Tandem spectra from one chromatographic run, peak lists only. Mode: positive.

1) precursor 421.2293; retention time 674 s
# W (<5%)
105.037 149.021 321.238 351.246
# M (5-30%)
146.956 203.041 322.134 419.247
# S (>30%)
146.985 221.052 321.140 421.231

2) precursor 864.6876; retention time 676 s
# W (<5%)
276.910 725.511
# M (5-30%)
158.965 176.063 226.950 314.988 542.496 543.450 666.480 725.562 726.531 732.650
# S (>30%)
864.683

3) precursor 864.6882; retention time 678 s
# W (<5%)
219.002 293.990
# M (5-30%)
158.951 212.986 218.933 226.950 242.943 315.008 362.926 459.155 666.459 725.500 732.631
# S (>30%)
864.685

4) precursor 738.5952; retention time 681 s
# M (5-30%)
135.004 158.966 211.992 226.932 270.979 286.055 362.928 670.465 670.499 672.618 673.628
# S (>30%)
226.955 670.612 671.613

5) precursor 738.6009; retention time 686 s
# W (<5%)
226.952 670.372 670.429 671.474 673.590
# M (5-30%)
672.614
# S (>30%)
670.614 671.614

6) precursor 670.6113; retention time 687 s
# W (<5%)
226.956
# S (>30%)
670.610

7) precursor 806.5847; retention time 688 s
# W (<5%)
146.980 158.965 624.515 670.349 670.418 670.452 671.374 671.425 672.539 673.615
# M (5-30%)
672.615
# S (>30%)
670.609 671.615

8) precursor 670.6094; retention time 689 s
# W (<5%)
670.383
# S (>30%)
670.608

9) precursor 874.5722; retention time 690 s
# W (<5%)
159.967 160.968 184.974 202.996 227.952 270.984 533.008 670.421 672.501 672.615 673.630 747.505 806.568
# M (5-30%)
671.611
# S (>30%)
158.963 226.952 670.605

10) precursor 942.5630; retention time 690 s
# W (<5%)
159.967 227.031 227.954 670.505 672.616 806.569
# M (5-30%)
158.963 294.938 670.610 671.618
# S (>30%)
226.952

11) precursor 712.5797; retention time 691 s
# W (<5%)
644.288 644.352 644.397 645.362 645.394 645.444 646.505 647.567
# M (5-30%)
646.602
# S (>30%)
644.590 645.595

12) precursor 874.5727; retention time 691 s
# W (<5%)
138.126 159.003 159.969 193.021 227.943 670.524 671.466 672.610 806.565
# M (5-30%)
671.607
# S (>30%)
158.964 226.949 670.607

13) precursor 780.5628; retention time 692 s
# W (<5%)
135.000 163.015 184.076 369.290 465.224 510.294 569.370 575.440 575.482 597.471 597.511 598.495 599.485 644.346 644.385 644.440 646.456 646.541 647.608 670.542 670.622 721.487 722.493 723.465
# M (5-30%)
146.985 646.599
# S (>30%)
644.590 645.596

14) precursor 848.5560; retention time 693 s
# W (<5%)
135.011 146.987 184.964 198.125 202.176 597.480 646.545 670.618 671.609 721.469 722.536 780.537 781.533
# M (5-30%)
645.588
# S (>30%)
158.965 226.950 644.596

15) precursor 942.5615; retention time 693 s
# W (<5%)
226.858 227.951 228.952 252.965 295.168 295.948 299.094 623.495 670.424 670.497 673.579
# M (5-30%)
294.940 670.611 671.609
# S (>30%)
158.964 226.951

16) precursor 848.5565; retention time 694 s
# W (<5%)
146.970 159.978 228.960 351.036 597.457 644.324 670.616 736.591 780.565 781.573
# M (5-30%)
227.956 645.607 646.610
# S (>30%)
158.965 226.952 644.595

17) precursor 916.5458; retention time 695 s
# W (<5%)
107.086 132.989 135.006 226.886 228.947 247.031 265.138 299.122 598.481 645.496 780.571 781.561 850.667
# M (5-30%)
227.952 294.938 644.591 645.576
# S (>30%)
158.965 226.952

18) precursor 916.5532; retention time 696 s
# W (<5%)
135.003 146.985 158.925 227.957 228.971 229.965 575.513 597.473 644.445 645.569 646.576 671.621 780.529 848.711 850.716
# M (5-30%)
294.939 644.603 645.605
# S (>30%)
158.965 226.952

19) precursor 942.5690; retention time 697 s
# W (<5%)
146.986 227.948 252.977 266.165 295.943 312.044 319.081 322.984 463.192 644.574 645.606 670.427 671.532 692.598 806.598
# M (5-30%)
158.966 294.942 670.605 671.612
# S (>30%)
226.952

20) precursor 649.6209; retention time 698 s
# W (<5%)
107.967 109.073 175.947 211.222 250.207 250.244 251.255 253.276 264.192 266.274 280.257 282.212 331.337 369.347 630.579 630.621 645.556 646.322 646.490 647.551
# M (5-30%)
252.265 262.253 265.270 282.279 283.281 646.593 647.595
# S (>30%)
264.267

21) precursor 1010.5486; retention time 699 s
# W (<5%)
227.957 264.075 498.904 566.080 671.552 807.574
# M (5-30%)
158.966 294.936 362.925 670.591 671.612
# S (>30%)
226.953

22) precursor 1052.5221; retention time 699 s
# W (<5%)
132.994 135.001 215.176 228.885 228.949 268.956 270.972 294.893 430.899 430.923 594.999 644.572 780.539
# M (5-30%)
158.965 294.940 362.928 670.608
# S (>30%)
226.952

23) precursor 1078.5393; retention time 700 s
# W (<5%)
222.974 226.857 226.890 227.953 298.948 670.543 670.598 671.531
# M (5-30%)
158.964 294.937 362.925 430.904
# S (>30%)
226.949

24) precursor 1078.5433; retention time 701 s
# W (<5%)
227.932 227.955 294.896 362.874 388.959 390.932 392.893 430.856 670.567 670.619 681.978 747.497
# M (5-30%)
158.965 294.936 362.923 430.912
# S (>30%)
226.951

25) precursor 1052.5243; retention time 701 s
# W (<5%)
135.002 200.953 227.945 271.970 295.947 430.887 430.915 565.073 763.798 780.555 780.607
# M (5-30%)
158.964 226.898 270.975 294.936 362.927 644.598 781.558
# S (>30%)
226.950

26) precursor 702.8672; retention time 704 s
# W (<5%)
134.999 149.133 159.974 161.042 226.873 227.956 294.920 297.085 361.149 364.926 430.892 500.886 644.542
# M (5-30%)
158.965 185.072 362.928
# S (>30%)
184.072 226.951

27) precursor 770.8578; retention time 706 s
# W (<5%)
160.017 176.959 184.983 258.946 430.886 430.919 466.958 474.892 644.590
# M (5-30%)
158.967 227.949 294.940
# S (>30%)
226.949 362.928

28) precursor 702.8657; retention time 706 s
# W (<5%)
160.028 184.035 185.080 320.956 321.143 359.019 433.001 477.950
# M (5-30%)
158.966 184.074 227.956 294.938 362.940
# S (>30%)
226.950

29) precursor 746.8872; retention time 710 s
# M (5-30%)
133.093 134.016 158.965 184.077 200.950 202.947 226.906 245.084 266.949 270.928 310.975 336.913 336.936 404.927 406.967 447.104
# S (>30%)
135.003 226.956 270.979

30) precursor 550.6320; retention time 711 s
# W (<5%)
175.032 213.006 227.101 276.976 298.355 356.266
# M (5-30%)
226.951 280.999
# S (>30%)
550.629

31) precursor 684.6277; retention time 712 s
# W (<5%)
202.989 226.953 272.965 276.950 280.983 297.233 346.869 413.290 622.040 644.613
# M (5-30%)
135.002
# S (>30%)
684.629

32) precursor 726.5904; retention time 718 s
# W (<5%)
107.953 226.889 249.919 318.954 543.388 543.437
# M (5-30%)
135.004 146.977 216.927 226.956 270.977 543.478 658.501 659.510 659.609 660.609 666.392 666.476 667.482 685.330 685.423 686.427
# S (>30%)
542.491 658.612

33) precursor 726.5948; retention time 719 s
# W (<5%)
158.970 218.930 319.922 384.958 658.389 667.431 685.016 686.427 687.438
# M (5-30%)
146.986 226.955 270.976 542.495 543.483 658.520 660.571 660.616 661.632 666.484 667.492 685.436
# S (>30%)
658.611 659.612

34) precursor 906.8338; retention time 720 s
# W (<5%)
99.082 107.967 135.006 158.950 270.977 283.076 329.247 362.862 363.949 472.888 499.885 499.920 722.014 768.549 835.675
# M (5-30%)
158.963 227.954 294.934 362.921 430.914 498.891 566.898
# S (>30%)
226.952

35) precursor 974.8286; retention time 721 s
# M (5-30%)
154.960 158.967 175.933 226.908 227.937 243.941 270.984 294.935 298.027 358.927 362.886 429.907 430.853 431.906 432.883 436.884 478.824 498.892 565.216 566.868 566.905 702.919 780.555
# S (>30%)
226.951 362.928 430.909

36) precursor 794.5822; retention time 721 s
# W (<5%)
315.926 421.233 451.936 661.611 709.404 725.501
# M (5-30%)
135.003 146.985 200.949 216.924 226.948 270.983 362.927 542.493 660.630 666.486 667.502 725.550 726.545
# S (>30%)
658.613 659.615

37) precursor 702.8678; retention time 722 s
# W (<5%)
135.003 160.975 162.049 177.053 185.076 218.931 227.959 228.959 265.009 297.991 298.037 430.910
# M (5-30%)
184.073 294.933 362.920
# S (>30%)
158.963 226.952

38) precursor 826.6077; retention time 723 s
# W (<5%)
200.952 201.956 283.054 329.250 418.947 422.228 640.951 666.485 688.231 689.560
# M (5-30%)
158.961 216.896 216.923 227.964 352.902 688.596 689.620 692.631 693.646 824.488
# S (>30%)
226.950 690.631 691.646

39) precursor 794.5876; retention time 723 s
# M (5-30%)
135.004 158.962 161.022 163.026 216.925 226.954 255.000 270.969 276.931 286.985 362.910 454.870 542.466 658.476 659.428 659.521 660.608 666.484 667.489 725.485 725.557
# S (>30%)
658.604 659.616

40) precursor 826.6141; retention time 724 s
# W (<5%)
158.970 214.034
# M (5-30%)
135.000 213.011 216.928 218.923 270.972 284.983 336.928 352.875 362.918 414.927 420.879 430.896 658.594 688.505 688.595 688.633 689.624 690.469 691.569 692.601 692.645 824.394 824.488
# S (>30%)
226.955 690.623 691.644

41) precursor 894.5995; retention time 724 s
# W (<5%)
158.935 159.965 218.929 270.978 284.959 286.974 288.981 420.892 422.906 430.885 824.352 824.487 825.476
# M (5-30%)
191.027 216.920 227.962 352.900 362.917 430.920 488.860 690.554 690.633 691.656 692.638
# S (>30%)
158.966 226.952

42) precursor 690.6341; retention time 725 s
# W (<5%)
132.984 285.989 355.026 422.850
# M (5-30%)
158.965 216.906 216.923 270.976 282.976 294.937 352.909 362.906 421.234 687.639 688.625
# S (>30%)
226.952 690.631

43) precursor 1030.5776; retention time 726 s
# W (<5%)
200.951 218.920 226.888 228.954 354.894 420.821 430.923 447.900 454.137 489.907 554.869 584.843 624.841 658.594 691.636 828.891 964.954
# M (5-30%)
158.962 294.940 352.901 362.925 420.888 488.873 690.632
# S (>30%)
226.950

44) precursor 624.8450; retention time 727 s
# W (<5%)
218.907 227.973 243.935 248.907 256.260 284.959 288.929 455.975 541.017
# M (5-30%)
158.964 159.979 200.953 216.923 264.266 266.290 284.289 294.944 393.963 395.965 539.949 540.004 557.991 558.028 606.616 621.928 623.032
# S (>30%)
226.952 622.029

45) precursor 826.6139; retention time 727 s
# M (5-30%)
135.004 158.941 158.965 200.952 207.021 216.917 218.914 264.261 294.910 294.944 305.984 352.902 354.879 362.903 362.937 420.847 420.883 552.863 658.602 688.620 690.441 691.642 692.622 824.441 824.503
# S (>30%)
226.947 690.636 691.601

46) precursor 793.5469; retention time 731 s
# W (<5%)
320.857 336.926 542.370 790.530
# M (5-30%)
146.983 158.965 184.073 200.951 216.921 226.949 294.934 317.904 362.917 544.433 544.491 658.616 659.619 667.415 668.487 725.442 727.551 735.491
# S (>30%)
542.490 543.497 666.486 667.488 725.548 726.555

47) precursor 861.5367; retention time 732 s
# W (<5%)
725.318
# M (5-30%)
146.983 158.966 200.959 317.895 336.928 362.928 385.867 404.923 453.867 472.908 502.494 543.488 544.495 608.862 659.610 666.273 666.370 668.478 726.458 727.557 794.567
# S (>30%)
226.953 542.494 666.483 667.487 725.547 726.558

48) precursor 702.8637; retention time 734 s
# W (<5%)
200.953 227.955 228.954 363.924 431.924 498.890
# M (5-30%)
158.965 185.076 294.939 362.926 430.914
# S (>30%)
184.074 226.952

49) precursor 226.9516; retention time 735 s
# M (5-30%)
118.069 162.961 164.007 164.990 166.948 172.986 186.013
# S (>30%)
162.994

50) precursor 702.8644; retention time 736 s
# W (<5%)
185.075 200.952 227.958 228.956 294.936 430.917
# M (5-30%)
158.965 362.924
# S (>30%)
184.073 226.952

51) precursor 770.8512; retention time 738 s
# W (<5%)
125.005 146.982 163.993 164.995 200.952 227.952 228.963 294.933 336.935 337.930 359.904 363.909 363.944 498.835 498.908 542.475 563.502 566.888 666.436 666.489 709.476 710.444 768.560
# M (5-30%)
158.964 184.069 362.924 430.913
# S (>30%)
226.951

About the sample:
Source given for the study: animalia
Acquired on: maXis
Preparation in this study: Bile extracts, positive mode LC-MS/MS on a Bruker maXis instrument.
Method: positive mode LC-MS/MS, maXis
Material: bile
Study: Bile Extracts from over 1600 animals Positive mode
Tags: Bile Acids, Animals, Bile Salts
MassIVE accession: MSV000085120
